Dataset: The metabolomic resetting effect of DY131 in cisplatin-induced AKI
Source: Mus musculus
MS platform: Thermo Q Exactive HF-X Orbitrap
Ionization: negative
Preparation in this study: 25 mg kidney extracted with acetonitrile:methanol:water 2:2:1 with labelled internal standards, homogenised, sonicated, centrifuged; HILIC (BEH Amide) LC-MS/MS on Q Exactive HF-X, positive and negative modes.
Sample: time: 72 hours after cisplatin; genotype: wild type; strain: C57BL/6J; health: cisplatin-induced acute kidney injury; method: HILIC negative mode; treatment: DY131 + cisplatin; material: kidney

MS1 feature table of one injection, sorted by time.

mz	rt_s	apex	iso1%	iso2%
84.950	587	5.1e4	-	-
117.927	587	3.5e4	-	-
290.946	588	1.6e4	-	-
306.171	588	1.5e4	-	-
171.909	588	1.5e4	-	-
168.980	588	1.4e4	-	-
390.868	588	9.0e3	-	-
340.930	589	4.1e4	-	-
100.003	589	3.7e4	-	-
99.007	590	4.9e4	-	-
227.004	590	4.5e4	-	-
126.902	591	2.3e4	-	-
127.014	592	9.1e4	-	-
209.045	592	2.1e4	-	-
225.149	592	1.8e4	-	-
160.039	592	1.5e4	-	-
115.039	593	1.4e5	-	-
299.007	593	1.3e4	-	-
284.919	593	1.1e4	-	-
82.953	594	1.2e5	-	-
153.029	594	1.6e4	-	-
272.883	595	1.1e5	-	-
80.916	595	3.8e4	-	-
92.024	595	2.6e4	-	-
207.011	595	2.5e4	-	-
249.153	595	1.8e4	-	-
186.112	595	1.5e4	-	-
124.039	596	1.2e5	-	-
128.900	596	2.4e4	-	-
273.882	596	2.3e4	-	-
159.102	596	2.0e4	-	-
170.081	596	1.9e4	-	-
211.108	596	1.8e4	-	-
310.174	596	1.2e4	-	-
252.924	597	2.3e5	-	-
234.913	597	1.6e5	-	-
192.910	597	5.2e4	-	-
236.952	597	5.1e4	-	-
330.901	597	4.3e4	-	-
150.055	597	2.9e4	-	-
225.168	597	1.8e4	-	-
294.880	597	1.7e4	-	-
195.905	598	1.3e5	-	-
137.939	598	1.3e5	-	-
312.890	598	6.2e4	-	-
125.034	598	2.4e4	-	-
485.134	598	1.3e4	-	-
114.935	599	2.0e5	-	-
198.982	599	5.4e4	-	-
256.960	599	4.9e4	-	-
135.044	599	4.4e4	-	-
237.091	599	3.7e4	-	-
310.902	599	3.5e4	-	-
167.982	599	2.1e4	-	-
169.086	599	1.3e4	-	-
166.983	600	1.7e5	-	-
297.152	600	1.2e5	17	-
94.029	600	6.7e4	-	-
173.956	600	6.3e4	-	-
312.171	600	3.9e4	-	-
140.034	600	2.4e4	-	-
339.200	600	2.1e4	-	-
276.931	600	1.5e4	-	-
212.928	600	1.1e4	-	-
196.994	601	1.5e5	-	-
156.990	601	6.5e4	-	-
167.118	601	2.8e4	-	-
326.187	601	2.4e4	-	-
154.061	601	2.3e4	-	-
222.967	601	1.8e4	-	-
335.902	601	1.6e4	-	-
146.045	602	4.6e4	-	-
304.927	602	1.2e4	-	-
300.967	603	4.3e4	-	-
209.933	603	3.5e4	-	-
292.891	603	3.2e4	-	-
348.934	603	1.5e4	-	-
197.993	603	1.5e4	-	-
268.997	603	1.3e4	-	-
299.971	603	1.0e4	-	-
310.174	604	1.5e4	-	-
254.960	605	1.5e4	-	-
211.930	605	1.4e4	-	-
183.004	605	1.3e4	-	-
336.898	606	6.1e4	-	-
328.184	606	1.9e4	-	-
210.931	607	1.3e5	-	-
232.924	607	9.3e4	-	-
286.911	607	3.4e4	-	-
313.931	607	2.0e4	-	-
233.924	607	1.6e4	-	-
334.938	607	1.6e4	-	-
186.076	607	1.5e4	-	-
212.092	607	1.2e4	-	-
485.134	607	1.2e4	-	-
137.023	608	3.1e4	-	-
278.000	608	1.7e4	-	-
250.981	610	3.0e4	-	-
186.112	611	1.4e4	-	-
338.897	611	1.1e4	-	-
